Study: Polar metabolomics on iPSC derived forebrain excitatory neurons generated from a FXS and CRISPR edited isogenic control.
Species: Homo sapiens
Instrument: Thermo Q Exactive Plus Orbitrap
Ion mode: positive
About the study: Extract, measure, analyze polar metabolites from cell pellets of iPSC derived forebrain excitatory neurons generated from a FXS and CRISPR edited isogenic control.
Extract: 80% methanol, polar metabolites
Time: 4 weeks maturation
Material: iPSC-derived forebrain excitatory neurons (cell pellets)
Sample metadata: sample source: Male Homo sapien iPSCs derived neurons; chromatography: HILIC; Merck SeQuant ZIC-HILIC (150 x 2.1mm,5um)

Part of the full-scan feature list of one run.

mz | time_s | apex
133.101 | 436 | 4.6e4
218.103 | 436 | 3.9e4
140.107 | 436 | 3.8e4
153.077 | 436 | 3.5e4
405.199 | 438 | 9.4e4
186.944 | 438 | 7.3e4
136.950 | 438 | 6.9e4
122.007 | 438 | 6.3e4
162.929 | 438 | 5.9e4
112.112 | 438 | 3.5e4
206.154 | 438 | 2.6e4
173.092 | 439 | 3.6e5
278.123 | 439 | 2.2e5
182.085 | 439 | 1.1e5
810.132 | 439 | 5.8e4
94.066 | 439 | 5.2e4
90.055 | 439 | 4.3e4
103.039 | 441 | 9.7e4
137.065 | 441 | 8.0e4
279.093 | 441 | 6.9e4
234.185 | 441 | 6.6e4
244.129 | 441 | 6.4e4
82.014 | 441 | 6.3e4
237.164 | 441 | 3.7e4
146.980 | 442 | 2.4e5
155.154 | 442 | 2.3e5
188.071 | 442 | 1.9e5
213.123 | 442 | 1.8e5
152.082 | 442 | 1.6e5
147.115 | 442 | 1.4e5
228.232 | 442 | 1.2e5
139.050 | 442 | 1.1e5
143.118 | 442 | 1.1e5
416.373 | 442 | 9.3e4
169.134 | 442 | 9.2e4
172.133 | 442 | 7.4e4
172.097 | 442 | 7.2e4
261.121 | 442 | 5.5e4
170.092 | 442 | 5.3e4
105.066 | 442 | 5.2e4
149.096 | 442 | 5.0e4
274.187 | 442 | 4.8e4
223.154 | 442 | 4.4e4
174.112 | 442 | 4.0e4
220.071 | 442 | 3.9e4
120.093 | 442 | 3.7e4
183.149 | 444 | 1.0e5
161.096 | 444 | 9.5e4
212.128 | 444 | 6.4e4
89.116 | 444 | 5.5e4
160.133 | 444 | 4.2e4
128.107 | 444 | 3.8e4
188.035 | 445 | 3.6e5
210.017 | 445 | 2.4e5
118.082 | 445 | 1.1e5
284.197 | 445 | 8.4e4
82.945 | 445 | 7.9e4
101.017 | 445 | 7.7e4
385.128 | 445 | 7.4e4
261.127 | 445 | 6.1e4
171.138 | 445 | 4.6e4
194.137 | 445 | 3.9e4
215.158 | 445 | 3.4e4
190.134 | 445 | 3.4e4
210.197 | 445 | 3.0e4
150.128 | 447 | 1.9e5
303.137 | 447 | 1.0e5
224.113 | 447 | 9.1e4
74.024 | 447 | 7.9e4
353.207 | 447 | 5.6e4
428.275 | 447 | 5.5e4
118.076 | 447 | 5.3e4
167.082 | 447 | 5.3e4
109.101 | 447 | 5.0e4
180.138 | 447 | 4.4e4
156.138 | 447 | 3.8e4
339.264 | 447 | 3.6e4
183.078 | 447 | 3.3e4
113.108 | 448 | 4.7e5
247.129 | 448 | 3.1e5
111.092 | 448 | 2.8e5
277.199 | 448 | 2.4e5
99.056 | 448 | 1.7e5
116.107 | 448 | 1.3e5
220.133 | 448 | 1.1e5
75.027 | 448 | 7.4e4
199.083 | 448 | 6.3e4
179.093 | 448 | 5.2e4
173.916 | 448 | 5.1e4
214.942 | 448 | 4.4e4
103.087 | 448 | 4.1e4
182.165 | 448 | 4.0e4
175.090 | 448 | 3.4e4
231.874 | 448 | 3.2e4
142.098 | 448 | 3.1e4
294.032 | 448 | 2.9e4
98.072 | 449 | 4.1e5
136.087 | 449 | 1.4e5
313.176 | 449 | 7.9e4
150.103 | 449 | 6.2e4
195.088 | 449 | 5.2e4
167.093 | 449 | 5.2e4
142.123 | 449 | 4.8e4
166.134 | 449 | 4.6e4
192.102 | 449 | 4.0e4
169.142 | 449 | 3.8e4
250.093 | 449 | 3.0e4
80.948 | 451 | 2.0e5
292.035 | 451 | 7.8e4
269.039 | 451 | 6.6e4
101.060 | 451 | 4.0e4
221.074 | 451 | 3.7e4
291.021 | 451 | 3.5e4
137.107 | 451 | 2.7e4
181.061 | 452 | 1.6e5
203.102 | 452 | 9.0e4
143.045 | 452 | 6.9e4
192.087 | 452 | 5.2e4
150.066 | 452 | 4.0e4
379.164 | 452 | 3.9e4
226.107 | 452 | 3.8e4
183.113 | 452 | 3.2e4
236.128 | 452 | 2.9e4
234.149 | 452 | 2.8e4
149.071 | 452 | 2.8e4
127.050 | 454 | 2.6e5
185.056 | 454 | 1.1e5
400.244 | 454 | 7.9e4
319.093 | 454 | 7.6e4
192.138 | 454 | 7.4e4
174.994 | 454 | 6.0e4
356.091 | 454 | 5.3e4
193.122 | 454 | 5.3e4
173.021 | 454 | 4.4e4
121.065 | 454 | 4.3e4
178.035 | 454 | 3.7e4
178.098 | 454 | 3.4e4
159.076 | 454 | 3.3e4
122.060 | 454 | 2.8e4
247.058 | 455 | 2.5e5
180.086 | 455 | 2.3e5
276.144 | 455 | 7.3e4
98.985 | 455 | 5.5e4
227.102 | 455 | 5.2e4
187.108 | 455 | 5.1e4
218.984 | 455 | 4.0e4
201.160 | 455 | 3.8e4
144.138 | 455 | 3.7e4
203.184 | 455 | 3.6e4
96.056 | 455 | 2.9e4
122.071 | 457 | 4.4e5
297.111 | 457 | 2.4e5
120.066 | 457 | 1.3e5
166.061 | 457 | 1.3e5
138.055 | 457 | 8.3e4
182.033 | 457 | 6.3e4
72.045 | 457 | 5.6e4
151.050 | 457 | 4.9e4
222.097 | 457 | 4.4e4
233.872 | 457 | 3.9e4
186.076 | 457 | 3.9e4
238.144 | 457 | 3.6e4
196.133 | 457 | 3.4e4
188.129 | 457 | 3.2e4
158.154 | 458 | 4.2e5
122.097 | 458 | 1.1e5
168.056 | 458 | 7.5e4
276.108 | 458 | 6.8e4
149.128 | 458 | 5.2e4
246.097 | 458 | 4.5e4
228.123 | 458 | 4.1e4
211.995 | 458 | 2.4e4
156.984 | 460 | 3.2e5
264.108 | 460 | 2.5e5
262.128 | 460 | 2.1e5
165.076 | 460 | 7.0e4
215.066 | 463 | 5.4e4
289.041 | 463 | 4.6e4
181.133 | 463 | 3.4e4
215.158 | 463 | 3.3e4
154.980 | 463 | 2.6e4
151.062 | 463 | 2.5e4
177.043 | 464 | 2.8e5
442.059 | 464 | 1.4e5
129.055 | 464 | 8.8e4
181.037 | 464 | 7.9e4
344.041 | 464 | 4.9e4
196.007 | 464 | 3.9e4
160.076 | 464 | 3.7e4
180.129 | 464 | 3.2e4
445.054 | 464 | 2.8e4
711.069 | 465 | 4.5e5
446.053 | 465 | 4.4e5
499.057 | 465 | 4.2e5
340.047 | 465 | 4.0e5
497.060 | 465 | 3.7e5
501.054 | 465 | 3.4e5
336.053 | 465 | 2.9e5
179.040 | 465 | 2.9e5
448.050 | 465 | 2.5e5
